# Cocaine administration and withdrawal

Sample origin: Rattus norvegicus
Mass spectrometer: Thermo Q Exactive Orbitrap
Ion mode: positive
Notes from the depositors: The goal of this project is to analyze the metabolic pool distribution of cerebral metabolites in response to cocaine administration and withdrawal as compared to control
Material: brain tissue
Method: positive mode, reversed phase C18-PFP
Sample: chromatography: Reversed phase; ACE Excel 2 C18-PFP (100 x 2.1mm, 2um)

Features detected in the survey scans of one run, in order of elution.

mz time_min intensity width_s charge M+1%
817.9 4.10 4.1e4 4 - -
856.4 4.10 2.9e4 2 - -
975.5 4.11 1.1e5 3 1 31
907.8 4.11 1.0e5 2 - -
926.8 4.11 9.7e4 2 1 45
981.3 4.11 9.4e4 2 - -
955.8 4.11 7.0e4 3 - -
989.1 4.11 5.7e4 2 - -
929.2 4.11 4.9e4 3 1 92
859.4 4.11 4.9e4 4 - -
858.2 4.11 4.8e4 5 - -
922.0 4.11 4.1e4 3 - -
831.8 4.11 4.1e4 3 - -
826.2 4.11 3.8e4 4 - -
917.6 4.11 3.8e4 5 1 46
835.7 4.11 3.7e4 3 - -
878.6 4.11 3.6e4 8 - -
902.7 4.11 3.4e4 4 - -
278.1 4.11 3.3e4 3 - -
912.7 4.11 3.3e4 3 - -
980.4 4.11 3.3e4 3 - -
636.4 4.11 3.2e4 3 - -
996.6 4.11 3.1e4 5 1 88
949.7 4.11 2.9e4 6 - -
794.0 4.11 2.9e4 2 - -
418.5 4.11 2.8e4 3 - -
911.7 4.11 2.7e4 2 - -
888.9 4.11 2.6e4 8 - -
976.3 4.11 9.4e4 3 1 27
435.2 4.11 7.9e4 2 - -
879.1 4.11 6.8e4 3 1 53
634.9 4.11 5.5e4 2 - -
994.5 4.11 5.3e4 3 - -
894.0 4.11 5.3e4 3 - -
745.4 4.11 5.0e4 2 - -
882.0 4.11 4.3e4 2 - -
903.5 4.11 4.1e4 3 - -
818.8 4.11 3.8e4 4 1 74
436.9 4.11 3.8e4 2 - -
796.9 4.11 3.5e4 4 1 63
926.2 4.11 3.4e4 4 - -
892.1 4.11 3.4e4 5 - -
937.8 4.11 3.4e4 3 - -
993.4 4.11 3.0e4 4 - -
429.3 4.11 3.0e4 3 - -
970.6 4.11 2.7e4 3 1 47
798.8 4.11 2.7e4 6 - -
983.0 4.11 2.6e4 11 - -
873.8 4.12 8.5e4 3 1 34
847.2 4.12 5.1e4 5 - -
913.3 4.12 4.6e4 4 - -
983.9 4.12 4.0e4 6 - -
850.9 4.12 3.7e4 4 - -
881.0 4.12 3.4e4 2 - -
842.6 4.12 3.0e4 5 - -
843.6 4.12 2.7e4 5 - -
426.3 4.13 7.4e4 3 1 31
730.9 4.13 2.9e4 4 - -
451.3 4.14 5.2e4 3 - -
729.8 4.14 2.8e4 2 - -
966.9 4.14 2.8e4 2 - -
449.9 4.14 1.1e5 2 - -
346.2 4.14 6.3e4 2 1 37
432.6 4.14 6.0e4 2 - -
992.4 4.14 4.2e4 3 - -
315.2 4.14 3.9e4 5 - -
445.1 4.14 3.7e4 3 - -
735.2 4.14 3.5e4 4 - -
444.0 4.14 3.5e4 2 - -
316.1 4.14 2.8e4 4 - -
438.2 4.14 2.7e4 2 - -
298.2 4.15 4.1e4 2 - -
315.0 4.15 3.1e4 3 - -
963.1 4.15 2.7e4 7 - -
995.9 4.16 7.1e4 2 - -
826.6 4.16 3.4e4 4 - -
813.4 4.17 8.8e4 2 1 71
823.7 4.17 6.5e4 3 1 79
942.8 4.17 3.6e4 8 - -
459.7 4.17 3.4e4 3 - -
825.4 4.17 3.2e4 3 - -
891.1 4.17 3.1e4 3 - -
918.9 4.17 2.7e4 5 - -
784.1 4.17 2.6e4 3 - -
687.6 4.17 1.1e5 2 1 18
928.2 4.17 9.4e4 3 - -
458.8 4.17 6.4e4 2 - -
224.2 4.17 5.4e4 3 - -
947.0 4.17 4.7e4 5 - -
945.7 4.17 4.5e4 3 - -
884.9 4.17 4.4e4 4 - -
807.3 4.17 4.0e4 2 - -
951.8 4.17 3.9e4 3 - -
995.3 4.17 3.7e4 7 - -
851.8 4.17 3.6e4 3 - -
453.2 4.17 3.5e4 3 - -
814.8 4.17 3.4e4 7 - -
900.9 4.17 3.3e4 5 - -
678.8 4.17 3.2e4 2 - -
884.1 4.17 3.1e4 3 - -
452.4 4.17 2.9e4 3 - -
838.8 4.17 2.8e4 6 - -
821.9 4.17 2.7e4 9 - -
890.1 4.17 2.7e4 3 - -
924.3 4.17 2.6e4 8 - -
938.6 4.18 7.0e4 4 - -
876.0 4.18 3.4e4 2 - -
828.3 4.18 3.3e4 3 - -
854.2 4.18 2.9e4 5 - -
893.5 4.18 2.9e4 4 1 68
790.2 4.18 2.7e4 5 1 72
940.4 4.19 7.4e4 4 1 64
872.8 4.19 5.4e4 2 1 51
937.2 4.19 4.7e4 3 - -
294.3 4.19 4.3e4 3 - -
887.3 4.19 3.7e4 4 1 59
886.4 4.19 3.7e4 3 - -
817.0 4.19 3.6e4 7 - -
877.7 4.19 3.6e4 4 - -
789.8 4.19 3.4e4 3 1 56
859.3 4.19 3.4e4 4 - -
857.6 4.19 2.9e4 2 - -
285.2 4.19 2.8e4 7 - -
969.3 4.19 2.7e4 4 - -
950.2 4.19 9.6e4 3 1 51
95.4 4.19 9.4e4 6 - -
953.2 4.19 7.8e4 2 1 66
480.8 4.19 6.8e4 2 - -
286.3 4.19 6.4e4 3 - -
710.3 4.19 5.8e4 3 - -
883.3 4.19 5.8e4 2 - -
467.5 4.19 4.8e4 3 - -
473.3 4.19 4.2e4 2 - -
462.1 4.19 4.0e4 2 1 35
885.5 4.19 3.9e4 3 - -
474.2 4.19 3.8e4 3 - -
840.3 4.19 3.5e4 4 - -
911.4 4.19 2.8e4 3 - -
479.2 4.20 1.2e5 2 1 19
709.6 4.20 7.4e4 3 - -
287.2 4.20 3.2e4 4 - -
876.8 4.20 3.1e4 3 - -
948.1 4.21 3.3e4 6 - -
392.1 4.21 2.8e4 2 - -
495.4 4.22 6.9e4 2 - -
732.2 4.22 5.8e4 2 1 28
731.4 4.22 5.6e4 2 - -
488.1 4.22 5.3e4 3 - -
476.6 4.22 5.2e4 2 - -
489.1 4.22 4.7e4 3 - -
482.2 4.22 4.5e4 3 - -
493.3 4.22 2.9e4 3 - -
206.3 4.23 5.4e4 3 - -
914.2 4.23 4.3e4 6 - -
495.9 4.23 3.2e4 5 - -
868.7 4.23 2.6e4 3 - -
497.1 4.24 6.1e4 2 1 31
491.4 4.24 5.8e4 3 - -
510.4 4.24 3.9e4 3 - -
504.2 4.24 2.8e4 3 - -
916.9 4.25 1.0e5 4 1 34
753.6 4.25 7.6e4 2 1 23
505.3 4.25 2.9e4 2 - -
982.6 4.25 2.6e4 4 - -
983.9 4.26 7.0e4 3 - -
204.2 4.26 6.9e4 6 - -
523.7 4.26 6.6e4 2 - -
206.9 4.26 5.9e4 11 - -
990.7 4.26 5.7e4 3 - -
974.5 4.26 5.3e4 3 1 58
509.2 4.26 3.2e4 4 - -
524.8 4.27 7.7e4 2 1 27
517.5 4.27 6.9e4 2 - -
992.5 4.27 5.9e4 2 - -
212.9 4.27 5.7e4 18 - -
776.1 4.27 4.6e4 2 - -
982.8 4.27 4.2e4 4 - -
92.5 4.27 2.6e4 4 - -
984.9 4.27 9.5e4 3 1 81
307.2 4.27 6.4e4 2 1 32
506.1 4.27 6.0e4 2 - -
989.5 4.27 5.4e4 4 - -
971.2 4.27 5.3e4 3 - -
775.5 4.27 4.9e4 4 - -
512.2 4.27 3.8e4 4 1 40
323.4 4.27 3.6e4 4 - -
233.2 4.27 3.1e4 14 - -
511.4 4.27 3.0e4 4 - -
520.9 4.28 5.7e4 4 - -
324.0 4.28 4.5e4 2 - -
190.1 4.28 3.5e4 4 - -
329.3 4.28 3.1e4 7 - -
518.1 4.28 3.1e4 4 - -
178.1 4.28 3.0e4 3 - -
526.5 4.29 7.5e4 2 1 21
539.4 4.29 6.6e4 2 1 44
797.6 4.29 5.6e4 2 1 24
532.3 4.29 5.3e4 3 1 50
996.3 4.29 4.2e4 4 - -
870.0 4.30 4.4e4 2 - -
532.0 4.30 3.9e4 4 - -
532.8 4.30 3.3e4 3 1 51
865.3 4.30 6.7e4 3 - -
863.1 4.30 6.5e4 3 - -
819.3 4.30 3.4e4 3 - -
380.3 4.30 3.2e4 2 1 33
547.0 4.31 9.0e4 2 1 39
554.2 4.31 6.6e4 2 - -
535.3 4.31 5.2e4 3 - -
871.0 4.31 4.5e4 3 - -
959.3 4.31 3.0e4 2 - -
176.1 4.31 3.0e4 44 - -
944.2 4.32 4.7e4 3 - -
950.6 4.32 3.4e4 3 1 50
925.7 4.32 3.1e4 5 - -
561.3 4.33 5.3e4 2 - -
555.6 4.33 5.2e4 3 1 52
834.2 4.33 4.6e4 2 - -
953.9 4.33 3.5e4 3 1 67
195.1 4.33 8.2e4 13 - -
568.8 4.33 6.9e4 3 - -
859.5 4.33 6.2e4 3 - -
104.3 4.33 6.1e4 4 - -
550.0 4.33 5.4e4 3 - -
562.3 4.33 4.4e4 2 1 35
939.1 4.33 2.8e4 3 - -
907.7 4.34 4.5e4 2 - -
856.9 4.34 4.2e4 3 1 55
204.8 4.35 8.8e4 27 - -
945.3 4.35 5.7e4 3 - -
576.2 4.35 5.4e4 2 - -
174.2 4.35 3.8e4 61 - -
232.1 4.35 3.8e4 6 - -
565.0 4.35 3.2e4 3 - -
570.5 4.35 4.6e4 3 - -
231.1 4.35 4.4e4 2 - -
947.5 4.35 3.7e4 4 - -
994.2 4.35 3.0e4 4 1 99
214.1 4.35 2.8e4 8 - -
922.1 4.36 1.1e5 2 - -
976.6 4.36 1.0e5 4 - -
987.6 4.36 8.9e4 3 - -
997.9 4.36 8.3e4 3 1 61
242.0 4.36 8.0e4 2 - -
984.2 4.36 7.3e4 6 - -
928.1 4.36 6.4e4 3 - -
932.2 4.36 4.9e4 4 - -
908.6 4.36 4.7e4 2 - -
914.1 4.36 4.7e4 4 - -
452.2 4.36 3.9e4 3 - -
935.8 4.36 3.7e4 3 - -
943.9 4.36 3.6e4 3 - -
454.3 4.36 3.3e4 6 1 41
453.2 4.36 3.2e4 2 - -
898.8 4.36 2.9e4 2 - -
858.4 4.36 2.7e4 4 - -
899.6 4.36 2.7e4 2 - -
930.2 4.37 7.4e4 3 1 57
929.7 4.37 6.5e4 4 1 53
989.2 4.37 6.3e4 2 - -
922.7 4.37 5.9e4 4 1 78
926.5 4.37 5.7e4 2 - -
585.2 4.37 5.0e4 3 1 37
591.7 4.37 4.5e4 2 - -
936.4 4.37 4.4e4 2 1 41
590.8 4.37 4.2e4 4 - -
935.3 4.37 4.1e4 4 - -
927.1 4.38 6.7e4 2 - -
919.3 4.38 5.4e4 2 - -
854.5 4.38 4.6e4 3 - -
991.8 4.38 4.4e4 4 - -
330.1 4.38 4.0e4 5 - -
991.0 4.38 3.8e4 10 - -
866.1 4.38 3.1e4 5 - -
866.8 4.38 2.7e4 2 - -
579.5 4.38 2.6e4 3 - -
605.5 4.38 4.8e4 3 - -
989.5 4.38 4.6e4 6 - -
594.1 4.38 3.3e4 3 - -
462.9 4.39 4.9e4 2 - -
612.9 4.39 4.3e4 2 - -
599.7 4.39 3.9e4 3 - -
838.6 4.39 3.5e4 3 - -
464.3 4.39 3.1e4 4 - -
980.5 4.39 3.0e4 6 - -
965.7 4.39 3.0e4 3 - -
765.1 4.39 2.8e4 4 - -
474.0 4.40 5.6e4 2 - -
175.0 4.40 5.3e4 46 - -
117.2 4.40 4.1e4 24 - -
475.2 4.40 4.0e4 2 - -
620.2 4.41 4.0e4 2 - -
614.6 4.41 3.5e4 3 - -
986.1 4.41 3.3e4 4 - -
921.7 4.41 2.9e4 2 - -
621.1 4.41 2.9e4 2 1 49
946.9 4.41 2.9e4 4 - -
971.2 4.42 1.1e5 3 1 34
485.0 4.42 7.0e4 3 - -
981.9 4.42 6.4e4 3 - -
992.3 4.42 6.3e4 5 1 39
995.0 4.42 4.8e4 6 - -
990.0 4.42 4.6e4 3 - -
991.5 4.42 3.5e4 3 - -
642.2 4.42 3.4e4 3 - -
629.1 4.42 2.7e4 2 - -
486.2 4.43 4.9e4 3 1 36
977.7 4.43 4.2e4 3 - -
634.7 4.43 3.4e4 2 1 66
999.7 4.43 2.9e4 2 - -
496.0 4.43 4.9e4 3 - -
290.2 4.43 4.3e4 3 - -
641.0 4.43 3.5e4 3 - -
491.8 4.43 3.2e4 3 1 48
131.2 4.43 2.6e4 11 - -
655.2 4.44 6.2e4 2 - -
946.5 4.44 5.2e4 3 - -
478.9 4.44 4.1e4 2 - -
775.6 4.44 3.9e4 4 - -
805.0 4.44 3.1e4 5 - -
874.1 4.44 2.7e4 4 - -
187.0 4.45 9.9e4 69 - -
669.9 4.45 7.2e4 2 - -
770.0 4.45 5.0e4 2 1 55
507.0 4.45 4.9e4 2 - -
489.8 4.45 4.1e4 2 - -
952.0 4.45 4.1e4 4 1 82
776.1 4.45 4.0e4 3 - -
967.8 4.45 4.0e4 2 - -
856.0 4.45 3.8e4 3 1 79
658.5 4.45 3.5e4 3 - -
236.0 4.45 3.4e4 5 - -
508.2 4.45 3.4e4 2 - -
870.4 4.45 3.2e4 4 - -
493.9 4.45 3.1e4 3 - -
502.7 4.45 3.1e4 3 - -
881.8 4.45 2.9e4 2 - -
931.8 4.45 2.9e4 4 - -
890.7 4.45 2.8e4 4 - -
832.3 4.45 2.8e4 8 - -
940.5 4.45 2.7e4 3 - -
886.1 4.46 6.0e4 3 - -
995.9 4.46 3.9e4 3 - -
777.8 4.46 3.8e4 2 - -
721.4 4.46 3.6e4 2 1 43
958.9 4.46 3.3e4 2 1 52
914.4 4.46 3.2e4 2 - -
856.7 4.46 3.2e4 3 - -
283.3 4.46 3.1e4 4 - -
889.6 4.46 3.1e4 3 - -
797.9 4.46 1.0e5 2 - -
865.6 4.46 9.9e4 2 - -
871.1 4.46 8.0e4 3 1 70
465.2 4.46 7.3e4 3 - -
465.7 4.46 7.0e4 2 - -
816.6 4.46 6.1e4 2 1 83
879.1 4.46 5.0e4 4 1 48
783.5 4.46 4.7e4 2 1 41
944.9 4.46 4.7e4 2 1 73
815.5 4.46 4.7e4 3 - -
794.9 4.46 4.1e4 3 1 50
934.7 4.46 4.0e4 3 - -
802.9 4.46 3.5e4 2 - -
888.0 4.46 3.5e4 3 - -
884.8 4.46 3.4e4 3 - -
879.8 4.46 3.3e4 3 - -
798.6 4.46 3.3e4 3 - -
880.8 4.46 3.2e4 3 - -
937.8 4.46 2.9e4 3 - -
882.8 4.46 2.7e4 7 - -
845.6 4.46 2.7e4 4 - -
862.5 4.46 2.7e4 4 - -
503.4 4.46 2.7e4 3 - -
906.1 4.46 2.7e4 2 1 71
781.4 4.46 2.6e4 3 1 52
789.0 4.46 2.6e4 3 1 58
255.1 4.47 8.1e4 3 - -
803.4 4.47 8.0e4 3 - -
818.9 4.47 5.8e4 2 1 70
518.1 4.47 5.8e4 2 - -
820.9 4.47 5.3e4 2 1 40
839.0 4.47 4.4e4 2 1 85
470.9 4.47 3.9e4 2 - -
815.9 4.47 3.7e4 3 - -
878.1 4.47 3.5e4 2 - -
509.5 4.47 3.4e4 2 - -
284.1 4.47 3.4e4 4 - -
723.7 4.47 3.4e4 2 1 59
514.0 4.47 3.2e4 3 - -
686.2 4.47 2.9e4 3 - -
449.1 4.48 9.2e4 3 - -
529.0 4.48 6.2e4 2 - -
449.9 4.48 5.8e4 2 - -
808.8 4.48 5.5e4 3 - -
811.4 4.48 5.3e4 2 1 68
451.0 4.48 4.8e4 2 - -
876.2 4.48 4.4e4 3 1 64
884.2 4.48 4.4e4 4 - -
886.7 4.48 4.2e4 5 - -
888.6 4.48 3.7e4 4 - -
